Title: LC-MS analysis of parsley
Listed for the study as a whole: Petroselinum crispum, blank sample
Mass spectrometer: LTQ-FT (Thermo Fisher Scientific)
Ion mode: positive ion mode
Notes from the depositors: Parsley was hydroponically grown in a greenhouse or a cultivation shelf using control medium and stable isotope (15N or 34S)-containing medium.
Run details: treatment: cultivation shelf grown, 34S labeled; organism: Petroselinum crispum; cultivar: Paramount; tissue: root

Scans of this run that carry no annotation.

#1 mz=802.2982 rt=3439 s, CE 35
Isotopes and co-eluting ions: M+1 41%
277.2039: 9; 343.1956: 8; 457.3883: 13; 551.2995: 4; 552.3610: 4; 580.3200: 18; 627.4151: 12; 637.3573: 9; 655.2520: 100; 672.4370: 3;
673.2375: 18; 740.5102: 3; 783.4977: 12; 784.3497: 81

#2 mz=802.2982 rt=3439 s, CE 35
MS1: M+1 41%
277.2699: 8; 343.2507: 8; 457.2939: 14; 551.3828: 4; 552.3689: 4; 580.3090: 19; 627.4257: 10; 637.3371: 9; 655.3548: 100; 656.3583: 4;
673.2115: 23; 709.3444: 3; 784.2825: 88; 785.3848: 5

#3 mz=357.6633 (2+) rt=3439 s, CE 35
129.9545: 47; 284.6189: 23; 293.1640: 19; 319.4296: 6; 320.2421: 53; 326.1534: 36; 348.5341: 12; 349.2365: 48; 405.4226: 7; 439.4354: 9;
482.2182: 11; 583.3906: 8; 584.7656: 12; 585.3904: 100

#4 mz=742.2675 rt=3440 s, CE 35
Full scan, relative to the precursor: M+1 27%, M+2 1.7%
341.1151: 4; 433.2287: 20; 445.1841: 6; 510.0961: 8; 520.3110: 3; 572.1658: 15; 577.2733: 5; 595.2875: 42; 613.2325: 96; 649.3508: 6;
667.3244: 33; 706.3473: 5; 723.5807: 17; 724.3371: 100

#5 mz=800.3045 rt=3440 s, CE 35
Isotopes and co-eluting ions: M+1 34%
277.2986: 4; 343.1693: 8; 455.3178: 17; 549.3885: 6; 550.4073: 5; 578.2357: 20; 625.3012: 12; 635.3272: 10; 653.2580: 100; 671.3147: 27;
707.3205: 5; 725.3698: 5; 738.4570: 4; 782.3052: 87

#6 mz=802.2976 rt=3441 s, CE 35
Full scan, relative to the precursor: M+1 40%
277.1679: 9; 343.1761: 7; 457.2863: 14; 551.3295: 4; 552.4095: 4; 580.3234: 20; 627.3993: 9; 637.3795: 9; 655.3206: 100; 656.3749: 4;
673.2197: 22; 709.2607: 3; 784.3315: 89; 785.3831: 4

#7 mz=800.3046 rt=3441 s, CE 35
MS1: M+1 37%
275.2121: 4; 343.1696: 8; 438.2628: 4; 455.2097: 15; 549.3058: 4; 550.3065: 5; 578.3440: 20; 625.4186: 12; 635.3592: 8; 652.2479: 4;
653.3295: 100; 670.7825: 6; 671.3974: 20; 782.3029: 90

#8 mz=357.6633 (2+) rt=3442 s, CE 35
130.0413: 47; 284.5435: 22; 293.1711: 18; 320.2212: 56; 326.1966: 33; 339.2328: 4; 349.1432: 59; 405.3517: 7; 439.2590: 9; 482.2784: 9;
583.3715: 7; 584.7440: 9; 585.3885: 100; 639.4803: 5

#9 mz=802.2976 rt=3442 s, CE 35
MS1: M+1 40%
277.2164: 7; 457.2931: 8; 458.2252: 11; 459.2976: 7; 581.3058: 14; 582.4015: 13; 629.4908: 10; 655.5401: 30; 656.3615: 65; 657.4063: 67;
674.2449: 14; 675.3216: 18; 785.4478: 56; 786.3824: 100

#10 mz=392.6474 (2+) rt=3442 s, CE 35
129.9852: 20; 277.2975: 13; 327.2621: 40; 328.1758: 90; 341.2850: 13; 354.2676: 20; 355.1867: 49; 361.1530: 13; 374.4345: 12; 382.8799: 40;
383.8304: 100; 580.2636: 15; 655.2828: 30; 709.3405: 21

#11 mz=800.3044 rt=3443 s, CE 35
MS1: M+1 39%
275.2604: 5; 277.2598: 4; 343.1635: 8; 455.2938: 14; 549.2702: 4; 550.3792: 5; 578.2212: 20; 625.4038: 12; 635.3152: 9; 653.2885: 100;
670.7385: 5; 671.3931: 16; 707.3398: 4; 782.2953: 89

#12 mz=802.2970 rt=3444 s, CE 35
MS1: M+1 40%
278.2678: 9; 458.2274: 10; 581.2984: 14; 582.2613: 13; 628.4290: 10; 638.4002: 10; 655.3458: 20; 656.2757: 82; 657.3083: 81; 674.3317: 23;
675.3741: 16; 784.8367: 11; 785.5980: 75; 786.3920: 100

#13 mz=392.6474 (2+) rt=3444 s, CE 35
129.9999: 19; 319.4408: 12; 327.3159: 40; 328.2148: 83; 341.2656: 17; 354.2383: 21; 355.1903: 44; 361.3196: 12; 382.8725: 37; 383.8562: 100;
580.3030: 12; 654.8795: 13; 655.4858: 19; 709.3152: 19

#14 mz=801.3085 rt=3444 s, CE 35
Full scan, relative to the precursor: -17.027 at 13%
275.2509: 4; 277.2266: 5; 343.2819: 6; 455.3188: 11; 549.2585: 4; 550.3164: 4; 578.3183: 20; 625.3146: 8; 635.3159: 9; 653.3087: 98;
654.3438: 5; 671.1874: 25; 782.3246: 100; 783.3498: 6

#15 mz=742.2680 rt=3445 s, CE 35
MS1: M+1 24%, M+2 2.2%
433.3378: 12; 445.1863: 4; 510.2426: 4; 572.2169: 9; 577.2211: 3; 595.2424: 25; 613.2292: 65; 649.1561: 3; 667.2539: 21; 724.2707: 100

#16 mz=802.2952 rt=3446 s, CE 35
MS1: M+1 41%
457.1962: 5; 458.2503: 7; 580.2321: 6; 581.2957: 8; 582.3604: 11; 629.3910: 8; 639.4350: 8; 655.2981: 18; 656.3110: 44; 657.3172: 76;
674.3480: 12; 675.3842: 14; 785.4471: 31; 786.4287: 100

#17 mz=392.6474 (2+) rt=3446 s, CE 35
129.9993: 19; 277.1960: 13; 319.4346: 13; 327.2996: 44; 328.2089: 74; 341.1860: 12; 354.3087: 26; 355.2456: 44; 361.3641: 15; 382.8748: 50;
383.8680: 100; 653.3185: 14; 655.3140: 23; 709.2418: 22

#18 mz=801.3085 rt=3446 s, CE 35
275.2116: 5; 343.2465: 4; 455.2892: 13; 550.3503: 8; 560.2924: 4; 578.3663: 16; 625.2827: 9; 635.4517: 9; 653.3257: 100; 654.4453: 6;
671.1766: 28; 707.5375: 4; 782.3200: 94; 783.4507: 7

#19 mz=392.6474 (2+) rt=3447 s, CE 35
129.9510: 15; 277.2451: 11; 290.7679: 8; 319.4413: 14; 328.2890: 99; 341.3279: 19; 355.1684: 46; 355.7904: 9; 361.3551: 17; 383.8770: 100;
580.2757: 11; 655.2149: 28; 656.3917: 9; 709.2698: 23

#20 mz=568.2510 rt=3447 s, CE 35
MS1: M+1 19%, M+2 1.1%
260.2798: 3; 293.2273: 3; 341.2958: 3; 388.3283: 11; 421.2494: 6; 422.1719: 4; 439.3586: 5; 475.3890: 4; 493.3633: 5; 494.7587: 8;
506.4263: 10; 549.7355: 13; 550.4694: 100; 559.3454: 3

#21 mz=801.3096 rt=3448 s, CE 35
275.1520: 4; 277.2117: 3; 343.1108: 7; 455.3306: 15; 549.3477: 4; 560.4286: 4; 578.2263: 19; 596.0817: 3; 625.3342: 9; 635.4458: 8;
653.3075: 100; 671.2122: 31; 725.2778: 4; 782.3588: 100

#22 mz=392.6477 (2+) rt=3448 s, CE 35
129.9407: 13; 277.1017: 12; 319.3810: 12; 328.2812: 87; 341.2912: 19; 355.2591: 53; 361.2740: 13; 374.6419: 7; 378.8545: 7; 383.8966: 100;
580.2686: 10; 655.3665: 25; 656.3985: 8; 709.2654: 22

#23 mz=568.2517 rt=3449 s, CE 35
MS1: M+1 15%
260.2324: 3; 341.3321: 3; 388.3799: 11; 403.3006: 4; 421.2772: 7; 422.2856: 3; 439.3562: 4; 475.2679: 4; 493.4153: 5; 494.7305: 5;
506.3467: 10; 550.2866: 100; 559.2890: 3

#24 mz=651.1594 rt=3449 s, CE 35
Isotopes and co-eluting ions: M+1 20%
271.0693: 100; 403.1529: 2; 433.2733: 6; 475.2120: 3; 503.3858: 4; 519.1340: 67; 521.2509: 22; 522.3113: 6; 565.2241: 6; 575.3715: 7;
632.3513: 3

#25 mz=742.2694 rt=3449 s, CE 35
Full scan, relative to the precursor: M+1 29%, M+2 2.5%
433.2961: 6; 510.2760: 2; 572.2465: 4; 595.2703: 11; 596.3132: 4; 613.2980: 25; 614.2588: 8; 667.3252: 7; 668.2294: 2; 724.3166: 100;
725.2990: 11

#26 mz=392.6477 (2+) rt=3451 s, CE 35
129.9625: 16; 277.1905: 15; 319.5952: 19; 328.1692: 100; 328.8139: 19; 341.3022: 25; 355.2459: 81; 361.1325: 13; 379.0093: 9; 383.6956: 81;
384.3074: 39; 580.2564: 10; 655.3054: 35; 709.2136: 31

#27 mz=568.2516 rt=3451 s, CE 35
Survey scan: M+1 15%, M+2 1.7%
260.2176: 3; 341.4084: 3; 388.3322: 12; 403.3943: 2; 421.2756: 5; 422.2980: 3; 431.3435: 2; 439.3247: 5; 475.3787: 4; 493.4182: 5;
494.7700: 7; 506.3965: 10; 550.3165: 100; 559.4179: 3

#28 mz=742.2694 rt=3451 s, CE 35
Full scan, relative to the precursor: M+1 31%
433.3161: 3; 572.2342: 4; 595.2527: 9; 596.2900: 3; 613.3217: 21; 614.4208: 5; 667.3456: 7; 668.4240: 2; 724.3184: 100; 725.3299: 7

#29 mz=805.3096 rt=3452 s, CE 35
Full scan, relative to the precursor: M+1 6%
458.2045: 12; 459.3292: 9; 582.2475: 16; 629.4388: 10; 639.2855: 12; 640.2039: 10; 655.4540: 15; 656.3000: 37; 657.3154: 80; 658.4170: 46;
675.2736: 27; 676.4444: 21; 786.3670: 88; 787.3729: 100

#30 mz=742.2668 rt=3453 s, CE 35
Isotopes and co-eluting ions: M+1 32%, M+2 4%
433.2960: 3; 572.2875: 3; 595.2673: 7; 596.3381: 3; 613.3091: 20; 614.3672: 4; 667.2920: 6; 668.3178: 2; 724.3401: 100; 725.2989: 6
